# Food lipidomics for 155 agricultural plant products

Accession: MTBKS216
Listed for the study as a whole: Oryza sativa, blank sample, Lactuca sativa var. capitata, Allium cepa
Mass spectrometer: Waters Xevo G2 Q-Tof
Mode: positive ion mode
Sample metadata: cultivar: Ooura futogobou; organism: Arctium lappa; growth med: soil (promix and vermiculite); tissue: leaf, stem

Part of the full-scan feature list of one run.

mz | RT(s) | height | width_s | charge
773.5053 | 142 | 8.8e2 | 6 | -
827.5206 | 142 | 6.8e2 | 5 | -
541.3834 | 142 | 6.7e2 | 3 | -
676.4553 | 142 | 6.5e2 | 4 | -
425.3574 | 142 | 3.1e2 | 4 | -
992.5568 | 142 | 2.9e2 | 3 | -
170.1288 | 143 | 6.9e2 | 5 | -
744.4375 | 143 | 5.4e2 | 5 | -
826.5395 | 143 | 5.0e2 | 5 | -
617.4153 | 143 | 4.6e2 | 5 | -
599.4114 | 144 | 1.2e3 | 7 | -
568.4009 | 144 | 6.4e2 | 5 | -
743.3973 | 144 | 6.3e2 | 4 | -
677.4552 | 144 | 5.4e2 | 3 | -
581.4018 | 144 | 4.7e2 | 5 | -
188.9525 | 144 | 3.2e2 | 6 | -
826.5228 | 144 | 8.1e2 | 3 | -
703.4687 | 144 | 6.9e2 | 4 | -
785.4696 | 145 | 8.7e2 | 5 | -
524.3704 | 145 | 6.4e2 | 5 | -
391.2815 | 145 | 3.6e2 | 7 | -
623.4101 | 146 | 7.5e2 | 10 | -
777.4729 | 146 | 5.6e2 | 5 | -
149.0261 | 146 | 3.4e2 | 7 | -
474.3289 | 146 | 6.0e2 | 6 | -
814.5222 | 148 | 8.8e2 | 6 | -
618.4388 | 148 | 5.2e2 | 8 | -
354.3383 | 148 | 4.5e2 | 9 | -
862.4925 | 148 | 4.3e2 | 3 | -
629.4618 | 148 | 4.0e2 | 8 | -
182.1289 | 148 | 3.1e2 | 9 | -
617.4247 | 150 | 8.2e2 | 7 | -
170.1292 | 150 | 4.9e2 | 7 | -
149.9302 | 151 | 9.8e2 | 15 | -
643.4806 | 151 | 4.5e2 | 6 | -
840.5230 | 152 | 8.9e2 | 6 | -
655.4426 | 152 | 3.4e2 | 4 | -
459.3067 | 153 | 9.3e2 | 6 | -
627.4663 | 153 | 4.9e2 | 5 | -
829.4888 | 153 | 4.5e2 | 6 | -
830.5190 | 153 | 3.6e2 | 7 | -
219.1784 | 153 | 3.6e2 | 7 | -
478.3550 | 153 | 3.0e2 | 6 | -
728.4863 | 154 | 1.4e3 | 8 | -
618.4130 | 154 | 1.2e3 | 7 | -
678.4532 | 154 | 5.2e2 | 6 | -
568.4141 | 154 | 4.5e2 | 9 | -
271.2771 | 154 | 4.5e2 | 6 | -
798.4841 | 155 | 7.2e2 | 4 | -
802.5260 | 155 | 5.9e2 | 7 | -
444.3067 | 155 | 5.0e2 | 7 | -
659.4682 | 155 | 5.0e2 | 9 | -
856.5398 | 155 | 2.8e2 | 8 | -
339.2883 | 156 | 9.9e2 | 7 | -
568.4357 | 156 | 7.6e2 | 5 | -
823.5512 | 156 | 4.0e2 | 8 | -
831.5309 | 156 | 2.9e2 | 5 | -
188.9566 | 157 | 7.9e2 | 8 | -
841.5454 | 157 | 6.8e2 | 9 | -
845.4869 | 157 | 6.5e2 | 3 | -
789.5152 | 157 | 6.1e2 | 5 | -
1076.8932 | 157 | 1.1e3 | 5 | 3
1078.2197 | 157 | 5.5e2 | 5 | -
643.4669 | 157 | 3.8e2 | 11 | -
712.4932 | 157 | 3.4e2 | 5 | -
820.5514 | 159 | 9.4e2 | 5 | -
826.5761 | 159 | 3.4e2 | 8 | -
766.5139 | 159 | 3.0e2 | 4 | -
583.3496 | 160 | 4.6e2 | 8 | -
789.4900 | 160 | 2.9e2 | 8 | -
190.9590 | 161 | 7.1e2 | 19 | -
444.3156 | 161 | 3.7e2 | 4 | -
624.3942 | 161 | 3.2e2 | 5 | -
111.0920 | 161 | 3.2e2 | 8 | -
988.6107 | 162 | 1.0e3 | 5 | -
509.3611 | 162 | 8.6e2 | 7 | -
690.5061 | 162 | 6.8e2 | 8 | -
586.4356 | 162 | 5.2e2 | 7 | -
367.2575 | 162 | 5.0e2 | 8 | -
991.5832 | 162 | 3.8e2 | 6 | -
175.1463 | 162 | 3.8e2 | 7 | -
645.4016 | 162 | 3.6e2 | 5 | -
623.4124 | 162 | 3.4e2 | 6 | -
968.5896 | 163 | 1.4e3 | 8 | 1
611.4680 | 163 | 7.1e2 | 6 | -
935.5736 | 163 | 6.1e2 | 6 | -
209.1535 | 163 | 4.3e2 | 5 | -
395.3922 | 164 | 1.2e3 | 4 | -
405.3320 | 164 | 1.1e3 | 6 | -
617.4302 | 164 | 6.3e2 | 10 | -
228.1939 | 164 | 6.1e2 | 6 | -
774.5160 | 164 | 5.2e2 | 6 | -
733.4642 | 164 | 4.7e2 | 4 | -
968.6251 | 165 | 9.0e2 | 6 | -
627.4455 | 165 | 4.7e2 | 8 | -
446.3217 | 165 | 4.2e2 | 4 | -
842.5494 | 166 | 8.4e2 | 9 | 1
147.9311 | 166 | 6.1e2 | 11 | -
758.4823 | 166 | 4.3e2 | 4 | -
586.4110 | 166 | 4.1e2 | 4 | -
